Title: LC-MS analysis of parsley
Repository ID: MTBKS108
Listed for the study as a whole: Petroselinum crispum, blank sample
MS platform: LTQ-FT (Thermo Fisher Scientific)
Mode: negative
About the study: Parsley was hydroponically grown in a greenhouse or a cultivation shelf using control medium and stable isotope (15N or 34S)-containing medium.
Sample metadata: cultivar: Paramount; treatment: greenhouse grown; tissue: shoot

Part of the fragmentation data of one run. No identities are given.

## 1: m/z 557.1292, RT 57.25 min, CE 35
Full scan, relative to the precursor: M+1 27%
mass	I(rel)
349.1957	0.023
471.2299	0.028
513.0609	1.000

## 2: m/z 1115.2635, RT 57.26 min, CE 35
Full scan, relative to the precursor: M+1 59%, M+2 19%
mass	I(rel)
555.5411	0.698
687.3067	1.000
721.3940	0.624
899.2449	0.846
983.1519	0.447
1027.3286	0.512
1071.4155	0.787
1096.4227	0.811
1097.0840	0.512

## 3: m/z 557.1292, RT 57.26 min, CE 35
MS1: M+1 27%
mass	I(rel)
349.1781	0.015
471.3026	0.022
513.0721	1.000
514.1557	0.050

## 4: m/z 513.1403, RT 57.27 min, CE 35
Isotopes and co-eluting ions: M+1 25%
mass	I(rel)
145.0893	0.013
163.0695	0.437
187.1124	0.011
325.1497	0.065
349.0863	1.000
367.1454	0.028
409.1208	0.014
469.1277	0.341
495.2606	0.015

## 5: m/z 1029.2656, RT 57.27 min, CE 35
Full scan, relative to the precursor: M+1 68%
mass	I(rel)
503.0951	0.227
642.3127	0.155
985.1659	1.000

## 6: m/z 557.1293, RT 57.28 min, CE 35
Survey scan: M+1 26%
mass	I(rel)
349.1556	0.022
471.1824	0.031
513.1058	1.000

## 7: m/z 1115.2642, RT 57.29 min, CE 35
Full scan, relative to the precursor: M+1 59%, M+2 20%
mass	I(rel)
906.8276	0.374
935.2321	0.576
1039.6105	1.000

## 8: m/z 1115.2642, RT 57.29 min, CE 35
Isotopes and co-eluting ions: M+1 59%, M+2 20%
mass	I(rel)
451.1087	0.193
599.3893	0.348
639.5386	0.085
986.1541	0.134
1025.1666	0.193
1028.3689	0.716
1071.6768	1.000
1072.6079	0.330

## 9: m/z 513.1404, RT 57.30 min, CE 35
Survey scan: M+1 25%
mass	I(rel)
144.9532	0.013
163.0231	0.436
187.0376	0.013
325.0943	0.059
349.0828	1.000
367.1471	0.025
469.1794	0.325
495.2103	0.013

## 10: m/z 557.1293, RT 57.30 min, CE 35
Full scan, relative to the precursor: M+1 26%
mass	I(rel)
349.1730	0.014
471.1942	0.027
513.1241	1.000
514.1180	0.063

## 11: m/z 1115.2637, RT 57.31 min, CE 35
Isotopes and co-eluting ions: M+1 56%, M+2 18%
mass	I(rel)
546.4282	0.098
557.5225	0.049
659.1219	0.111
693.3348	0.058
795.4024	0.042
802.1664	0.062
846.5746	0.039
967.8030	0.042
1008.2382	0.055
1028.2368	1.000
1071.2358	0.072
1072.0809	0.621
1073.3994	0.060

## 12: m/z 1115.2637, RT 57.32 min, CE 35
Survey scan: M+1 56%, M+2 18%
mass	I(rel)
449.0136	0.066
537.5419	0.198
587.1082	0.085
593.3631	0.205
600.2791	0.138
749.2955	0.178
904.7413	0.178
939.2930	0.204
941.2646	0.065
971.8544	0.226
1028.9453	1.000
1029.6761	0.248
1030.3955	0.263
1072.3486	0.238
1073.4688	0.363

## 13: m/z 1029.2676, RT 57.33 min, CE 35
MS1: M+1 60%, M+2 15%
mass	I(rel)
795.1526	0.395
964.6512	1.000
985.0415	0.595
987.2837	0.521

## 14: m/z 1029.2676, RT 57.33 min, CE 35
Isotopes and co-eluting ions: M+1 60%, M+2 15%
mass	I(rel)
316.0649	0.046
416.3390	0.132
559.2183	0.070
574.9886	0.102
703.5989	0.058
854.3109	0.055
865.1870	0.049
866.2836	0.049
906.6494	0.043
954.2474	0.027
967.0911	0.052
985.3682	0.052
986.2352	1.000
994.3304	0.205
1011.3606	0.130

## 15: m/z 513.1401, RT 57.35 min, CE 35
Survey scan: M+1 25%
mass	I(rel)
162.9612	0.564
164.0727	0.213
186.9974	0.023
188.0930	0.014
325.1938	0.065
326.1525	0.051
349.1555	1.000
350.1719	0.839
367.1276	0.027
368.2565	0.016
410.0959	0.023
469.3012	0.225
470.2142	0.389
496.1674	0.012

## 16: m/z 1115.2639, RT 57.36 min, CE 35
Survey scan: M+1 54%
mass	I(rel)
391.2386	0.175
445.1171	0.175
446.2634	0.136
447.1721	0.077
540.3239	0.141
651.2325	0.096
693.0827	0.326
767.1443	0.214
771.4792	0.539
845.1381	0.205
940.6543	0.285
955.3691	0.462
997.5170	0.432
1027.3174	0.438
1029.1302	1.000
1073.1443	0.630
1079.7471	0.267
1085.2208	0.116
1098.5656	0.620
1099.4587	0.479

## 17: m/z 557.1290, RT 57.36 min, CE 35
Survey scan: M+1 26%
mass	I(rel)
473.2454	0.032
513.2798	0.091
514.4413	0.218
515.1705	1.000

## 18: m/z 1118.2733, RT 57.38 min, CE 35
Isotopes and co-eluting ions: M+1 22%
mass	I(rel)
523.3103	0.388
660.2227	1.000
834.4417	0.632
868.9567	0.282
910.1437	0.427
938.4393	0.509
941.6901	0.469
956.7307	0.487
963.3525	0.304
999.6785	0.243
1002.0427	0.139
1026.7429	0.674
1029.1958	0.935
1074.2373	0.138
1085.5312	0.366
1099.3081	0.330
1100.0487	0.788

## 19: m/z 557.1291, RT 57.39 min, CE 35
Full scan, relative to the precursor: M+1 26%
mass	I(rel)
350.2800	0.010
471.1335	0.011
473.1272	0.024
513.1889	0.087
514.3856	0.226
515.1277	1.000

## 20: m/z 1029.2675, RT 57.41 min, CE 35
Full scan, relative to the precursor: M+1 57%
mass	I(rel)
342.3598	0.036
413.2463	0.011
605.3452	0.011
606.5618	0.017
703.6234	0.056
757.6080	0.022
804.2781	0.015
830.2439	0.014
835.4866	0.025
849.7087	0.022
853.2809	0.017
870.8665	0.021
886.7655	0.042
892.4648	0.041
968.0514	0.032
986.0961	1.000
986.7233	0.048
996.1798	0.017

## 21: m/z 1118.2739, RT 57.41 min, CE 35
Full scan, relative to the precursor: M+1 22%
mass	I(rel)
552.1367	0.396
687.6555	0.601
737.8362	0.391
832.6245	0.194
905.1755	0.301
941.5999	0.464
1016.4191	0.463
1020.2527	0.338
1028.4188	0.283
1030.3726	0.637
1031.3942	1.000
1073.9563	0.354
1099.4781	0.324
1100.5349	0.552

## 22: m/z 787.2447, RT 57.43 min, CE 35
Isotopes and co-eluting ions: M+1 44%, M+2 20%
mass	I(rel)
269.0631	0.078
473.1977	0.020
517.2943	0.013
587.1573	1.000
605.1633	0.094
727.3243	0.013
745.2808	0.011

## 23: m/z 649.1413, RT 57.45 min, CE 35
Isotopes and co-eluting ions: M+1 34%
mass	I(rel)
315.1716	0.030
417.1821	0.056
486.1853	0.035
487.3159	0.039
545.6176	0.041
546.2512	0.163
547.1715	0.283
563.1259	0.104
565.3099	0.052
586.3689	0.030
587.3913	0.041
588.2428	0.047
589.2567	0.074
598.6385	0.033
603.0480	0.124
603.9290	0.047
605.2587	1.000
607.3034	0.035
611.2307	0.054
617.2444	0.108
630.2568	0.154
631.2228	0.101

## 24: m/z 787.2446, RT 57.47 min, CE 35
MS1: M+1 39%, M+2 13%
mass	I(rel)
269.0414	0.078
473.2708	0.013
517.1946	0.013
587.1983	1.000
605.1602	0.092
727.1491	0.016

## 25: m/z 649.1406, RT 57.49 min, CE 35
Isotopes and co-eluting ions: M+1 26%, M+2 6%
mass	I(rel)
313.1854	0.042
417.1939	0.081
463.3082	0.036
487.3230	0.041
545.1187	0.060
546.0953	0.267
547.2869	0.244
561.3475	0.042
562.4698	0.033
563.1196	0.062
569.3874	0.033
587.3320	0.043
589.2853	0.102
603.2543	0.053
605.1923	1.000
606.3430	0.056
611.1241	0.047
617.3008	0.092
617.9677	0.041
626.7679	0.035
630.2205	0.162
631.3229	0.193

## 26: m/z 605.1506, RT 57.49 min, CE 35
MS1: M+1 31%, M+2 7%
mass	I(rel)
269.1542	1.000
311.1055	0.037
443.2599	0.064
455.2437	0.026
473.1898	0.299
545.2410	0.310
563.1943	0.659

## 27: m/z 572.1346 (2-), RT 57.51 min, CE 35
mass	I(rel)
187.1343	0.022
269.0618	0.042
307.0653	0.039
427.2697	0.074
471.1066	0.407
472.1561	0.062
473.1471	0.035
495.2265	0.082
525.2589	0.033
527.0780	0.051
528.1760	0.026
539.0836	0.235
551.2168	0.038
587.2374	0.136
605.2006	1.000
606.2712	0.118
611.2392	0.028
629.2581	0.099
631.2635	0.030
673.0051	0.233
673.9562	0.030
981.0641	0.028

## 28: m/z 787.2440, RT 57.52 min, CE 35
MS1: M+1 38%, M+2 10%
mass	I(rel)
269.1138	0.099
270.1752	0.042
473.2640	0.027
474.2101	0.020
517.2224	0.018
518.2881	0.013
587.1956	0.869
588.1976	1.000
605.1885	0.061
606.2332	0.088
728.3160	0.015
745.1888	0.010
746.2495	0.011

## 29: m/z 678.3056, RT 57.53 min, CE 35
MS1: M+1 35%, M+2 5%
mass	I(rel)
210.2219	0.054
254.1087	0.165
272.0690	1.000
285.1660	0.022
299.0503	0.058
300.1825	0.059
306.0772	0.106
405.2684	0.643
474.0054	0.021
501.3600	0.072
502.4942	0.020
549.0831	0.033
575.1606	0.039
576.2469	0.215
590.3200	0.021
592.2005	0.026
634.2484	0.047
635.4756	0.019
636.1620	0.062
645.4323	0.024
659.4914	0.042
660.3481	0.058

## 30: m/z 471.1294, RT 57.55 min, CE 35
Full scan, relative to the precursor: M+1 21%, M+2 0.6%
mass	I(rel)
145.0773	0.051
162.9864	0.548
289.1902	0.021
307.1616	1.000
325.1506	0.449
427.2902	0.345

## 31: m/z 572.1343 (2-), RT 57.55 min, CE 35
mass	I(rel)
269.1401	0.048
307.1693	0.034
427.2869	0.076
453.2501	0.027
471.1669	0.530
472.1486	0.055
473.2607	0.052
495.1476	0.083
525.1052	0.035
526.9203	0.072
527.9459	0.026
538.9818	0.216
540.0477	0.023
551.2796	0.056
587.2044	0.155
605.1605	1.000
606.2798	0.083
629.1467	0.099
631.1183	0.053
673.0909	0.274
674.0644	0.030
981.1147	0.052

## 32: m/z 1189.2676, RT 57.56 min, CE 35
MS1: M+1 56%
mass	I(rel)
672.7263	0.011
681.9363	0.010
793.3984	0.014
1108.5901	0.010
1144.5400	0.126
1145.1882	1.000
1152.2654	0.025
1171.4321	0.010

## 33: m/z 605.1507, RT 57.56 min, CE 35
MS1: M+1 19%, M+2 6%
mass	I(rel)
268.0377	0.013
269.1012	1.000
311.1558	0.048
443.0983	0.053
455.2723	0.018
473.1832	0.300
545.2014	0.297
563.2608	0.608

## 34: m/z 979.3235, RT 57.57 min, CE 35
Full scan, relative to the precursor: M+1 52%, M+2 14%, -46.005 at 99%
mass	I(rel)
433.1108	0.188
545.2240	1.000
563.3949	0.181
587.1583	0.112
604.9013	0.055
619.5359	0.110
629.0326	0.055
757.3765	0.143
783.3774	0.049
795.0757	0.077
842.4843	0.105
875.3477	0.166
889.2746	0.193
917.1484	0.099
918.6273	0.055
921.4135	0.251
935.3270	0.228
947.0998	0.161
963.6723	0.240

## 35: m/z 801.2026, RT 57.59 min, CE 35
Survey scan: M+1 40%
mass	I(rel)
285.1891	0.038
299.0485	0.010
365.2429	0.017
483.2354	0.018
515.3734	0.015
665.1793	0.204
771.1537	0.614
783.1375	1.000

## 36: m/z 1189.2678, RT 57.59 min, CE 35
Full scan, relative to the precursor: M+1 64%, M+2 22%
mass	I(rel)
605.2661	0.012
870.4174	0.011
1103.1503	0.018
1145.0043	1.000
1171.2844	0.012

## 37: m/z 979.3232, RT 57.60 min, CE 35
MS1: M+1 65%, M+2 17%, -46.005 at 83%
mass	I(rel)
545.1511	1.000
563.2762	0.483
567.2125	0.062
587.0441	0.299
602.8133	0.048
605.0622	0.097
606.2648	0.102
607.2075	0.093
751.4106	0.044
811.4536	0.074
815.3549	0.089
816.7740	0.054
824.7482	0.047
870.5550	0.082
881.1093	0.058
889.6215	0.046
893.5292	0.469
935.5727	0.163
943.2417	0.086
949.6066	0.054
961.7502	0.074

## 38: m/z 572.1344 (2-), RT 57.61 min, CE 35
mass	I(rel)
269.1482	0.054
307.0234	0.026
365.1257	0.026
427.1389	0.033
471.1490	0.400
472.1749	0.098
473.2142	0.045
495.1212	0.070
539.0728	0.293
540.0946	0.048
551.0977	0.058
587.2192	0.151
588.2474	0.032
605.1948	1.000
606.1583	0.285
607.2305	0.024
629.2653	0.095
630.3438	0.022
631.1865	0.042
673.0273	0.268
674.1459	0.065
981.0659	0.043

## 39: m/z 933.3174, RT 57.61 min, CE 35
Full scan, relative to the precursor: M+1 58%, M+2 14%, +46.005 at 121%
mass	I(rel)
295.2653	0.010
375.1774	0.012
389.2236	0.051
397.2591	0.018
415.2989	0.013
433.0686	0.018
485.2095	0.014
551.2833	0.019
565.3785	0.011
663.2014	0.012
681.3785	0.021
713.3173	0.021
739.2710	0.051
757.3870	1.000
771.2347	0.070
799.3078	0.035
809.2956	0.087
849.3063	0.017
865.3343	0.013
871.3132	0.010
873.3025	0.011
889.3492	0.225

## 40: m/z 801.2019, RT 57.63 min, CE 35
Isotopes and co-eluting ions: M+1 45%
mass	I(rel)
285.1463	0.033
365.1443	0.014
471.2622	0.012
483.2245	0.020
515.2719	0.010
665.1570	0.173
771.1922	0.660
783.1838	1.000

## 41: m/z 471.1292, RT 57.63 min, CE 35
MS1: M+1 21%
mass	I(rel)
144.9897	0.065
146.0698	0.013
163.0164	0.681
164.1178	0.158
215.1757	0.014
289.1263	0.031
290.1635	0.012
307.1469	1.000
308.1150	0.429
325.1527	0.453
326.0770	0.213
427.1465	0.240
428.2089	0.240
453.2257	0.011

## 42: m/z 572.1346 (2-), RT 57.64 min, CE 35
mass	I(rel)
269.1071	0.057
365.2513	0.024
427.1688	0.046
428.1876	0.026
471.1504	0.370
472.1403	0.111
473.2988	0.048
495.1458	0.072
539.0268	0.234
540.0842	0.046
550.1918	0.027
551.4105	0.047
587.1243	0.188
588.1892	0.044
605.1712	1.000
606.2513	0.204
629.1427	0.122
630.1749	0.033
631.1247	0.054
673.0655	0.228
674.0725	0.049
980.9871	0.035

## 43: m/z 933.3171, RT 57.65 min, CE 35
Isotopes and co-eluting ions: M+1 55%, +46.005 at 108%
mass	I(rel)
389.3080	0.039
407.2419	0.013
415.2866	0.029
433.3685	0.016
457.1749	0.017
485.2398	0.013
551.2350	0.014
681.2719	0.015
713.2839	0.017
739.3560	0.058
757.2492	1.000
765.4365	0.012
771.4855	0.055
799.1736	0.030
805.4362	0.014
807.2859	0.015
809.3862	0.060
849.3317	0.012
865.2984	0.016
888.7192	0.021
889.4006	0.173
915.2999	0.014

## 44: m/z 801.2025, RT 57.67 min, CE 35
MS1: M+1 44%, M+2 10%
mass	I(rel)
285.1226	0.039
286.0888	0.014
299.1890	0.012
365.1987	0.021
483.2239	0.023
484.2689	0.014
515.3780	0.020
516.2168	0.011
665.1252	0.159
666.1380	0.181
771.1721	0.350
772.2267	0.810
783.3494	0.718
784.1761	1.000

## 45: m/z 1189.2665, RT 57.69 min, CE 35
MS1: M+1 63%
mass	I(rel)
345.0441	0.014
1059.2596	0.019
1103.7212	0.033
1113.8114	0.013
1143.5997	0.017
1146.1140	1.000
1155.2849	0.012

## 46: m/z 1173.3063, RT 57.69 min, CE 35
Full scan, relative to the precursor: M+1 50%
mass	I(rel)
778.8439	0.018
965.1427	0.055
1087.3450	0.026
1129.1101	1.000
1155.3042	0.016

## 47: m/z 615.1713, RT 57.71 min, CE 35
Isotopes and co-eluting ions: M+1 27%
mass	I(rel)
187.1330	0.012
305.1318	0.019
307.1440	0.171
325.1355	0.077
349.2036	0.100
367.1487	0.012
389.1793	0.060
425.1377	0.115
427.2584	0.426
451.1830	0.200
453.1110	0.014
469.2328	1.000
471.1730	0.798
509.3221	0.152
513.0913	0.244
553.1205	0.165
555.1642	0.012
571.1724	0.057
584.1833	0.012
597.2068	0.029

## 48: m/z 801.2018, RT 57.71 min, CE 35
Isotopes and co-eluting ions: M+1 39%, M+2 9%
mass	I(rel)
285.0327	0.037
365.1223	0.019
483.1885	0.018
484.1990	0.011
515.0475	0.012
516.1248	0.010
665.2220	0.116
666.2116	0.136
771.1470	0.313
772.1992	0.641
783.1956	0.507
784.2148	1.000

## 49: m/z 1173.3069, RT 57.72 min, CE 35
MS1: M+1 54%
mass	I(rel)
965.1493	0.021
985.0920	0.014
1087.3300	0.013
1111.1290	0.017
1114.5283	0.011
1129.1772	1.000

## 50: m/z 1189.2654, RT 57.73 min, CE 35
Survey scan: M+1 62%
mass	I(rel)
606.4525	0.015
673.1769	0.027
674.0472	0.029
880.1807	0.013
982.1278	0.011
1104.2452	0.013
1143.4003	0.014
1146.0432	1.000
1160.4861	0.015

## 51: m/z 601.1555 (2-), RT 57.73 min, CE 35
mass	I(rel)
269.0995	0.102
427.2686	0.086
469.2427	0.091
471.0172	0.057
511.0191	0.096
515.1151	0.045
555.1759	0.066
557.3170	0.085
563.2230	0.039
571.2352	0.044
579.6953	0.042
580.4527	0.171
583.3489	0.052
587.2003	1.000
588.2834	0.137
592.1889	0.041
605.2396	0.177
615.2191	0.230
647.1860	0.389
648.1140	0.048
749.2672	0.038
1039.1274	0.115

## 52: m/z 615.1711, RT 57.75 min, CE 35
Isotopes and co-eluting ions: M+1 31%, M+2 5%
mass	I(rel)
305.1750	0.028
307.2309	0.200
325.2274	0.094
349.2382	0.096
367.1015	0.021
389.2220	0.058
407.0797	0.023
425.1338	0.138
427.2606	0.442
451.2069	0.193
469.1537	0.995
471.1529	1.000
509.2142	0.176
513.1907	0.244
527.3144	0.012
553.2824	0.182
555.1448	0.010
564.2977	0.014
571.2365	0.102
597.2208	0.034

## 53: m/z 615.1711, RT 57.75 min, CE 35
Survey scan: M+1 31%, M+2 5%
mass	I(rel)
307.0707	0.183
308.2284	0.144
325.1500	0.084
326.1441	0.049
349.2289	0.079
425.1844	0.112
426.1951	0.140
427.1704	0.184
428.2538	0.597
451.3019	0.107
452.2415	0.167
469.1260	0.443
470.2032	1.000
471.3729	0.519
472.1393	0.813
510.1352	0.215
513.1671	0.067
514.2346	0.296
554.1380	0.224
564.6429	0.045
572.2719	0.102
598.0872	0.042

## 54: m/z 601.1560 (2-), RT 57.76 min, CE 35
mass	I(rel)
269.0607	0.126
427.2236	0.129
469.1665	0.113
471.1713	0.103
511.2817	0.087
513.1733	0.040
515.1349	0.063
550.2346	0.047
555.1144	0.067
557.3377	0.124
579.2322	0.078
580.4121	0.178
583.2582	0.103
587.2050	1.000
588.2137	0.165
592.3304	0.038
605.2116	0.185
606.3118	0.042
615.1192	0.221
647.1475	0.458
648.2153	0.104
1039.1147	0.160

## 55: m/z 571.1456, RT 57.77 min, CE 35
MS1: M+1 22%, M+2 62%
mass	I(rel)
163.0432	0.015
307.2003	0.151
325.1986	0.047
407.1326	0.018
425.1727	0.037
427.2469	0.299
471.1815	1.000
509.2559	0.010
523.0529	0.012
525.1121	0.036
526.1320	0.011
527.0391	0.046
553.3350	0.011

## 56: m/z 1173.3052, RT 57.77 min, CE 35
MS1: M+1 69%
mass	I(rel)
616.0948	0.011
721.3322	0.011
966.2130	0.013
1129.6085	0.086
1130.2562	1.000
1144.6455	0.014

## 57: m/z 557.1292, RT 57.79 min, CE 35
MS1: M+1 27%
mass	I(rel)
349.1848	0.025
471.2393	0.033
513.1216	1.000

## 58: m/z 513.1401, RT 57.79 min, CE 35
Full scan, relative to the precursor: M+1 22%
mass	I(rel)
145.0741	0.018
162.9725	0.396
186.9642	0.021
289.1851	0.014
307.1379	0.013
325.1497	0.076
349.2028	1.000
367.2448	0.022
409.2110	0.011
469.1716	0.400
495.1086	0.011

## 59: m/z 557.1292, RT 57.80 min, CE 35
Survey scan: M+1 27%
mass	I(rel)
349.2572	0.021
471.1868	0.023
513.1587	1.000
514.1331	0.048

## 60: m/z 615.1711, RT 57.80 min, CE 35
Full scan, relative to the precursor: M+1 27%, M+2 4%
mass	I(rel)
307.1714	0.116
308.2422	0.092
325.0731	0.077
349.1923	0.061
350.1762	0.053
390.1573	0.067
426.0797	0.148
427.2112	0.156
428.3215	0.415
451.2491	0.118
452.1859	0.157
469.2834	0.446
470.2078	0.881
471.1281	0.290
472.1156	1.000
510.3110	0.199
513.2570	0.054
514.2759	0.255
542.9481	0.054
553.9971	0.226
572.3468	0.068
598.0861	0.073

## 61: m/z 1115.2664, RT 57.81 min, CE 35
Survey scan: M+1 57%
mass	I(rel)
914.5271	0.017
933.4188	0.014
983.1914	0.011
985.0775	0.029
1027.1252	1.000
1053.1617	0.010
1067.6606	0.016
1070.8486	0.133
1097.3236	0.030

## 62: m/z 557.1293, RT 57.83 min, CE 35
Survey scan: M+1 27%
mass	I(rel)
349.2639	0.019
471.2733	0.033
513.1208	1.000

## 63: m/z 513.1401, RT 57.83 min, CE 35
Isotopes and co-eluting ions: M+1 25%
mass	I(rel)
145.0285	0.012
162.9892	0.436
186.9796	0.020
325.2194	0.046
349.1953	1.000
367.1920	0.026
409.3596	0.010
469.1951	0.367
495.1863	0.010
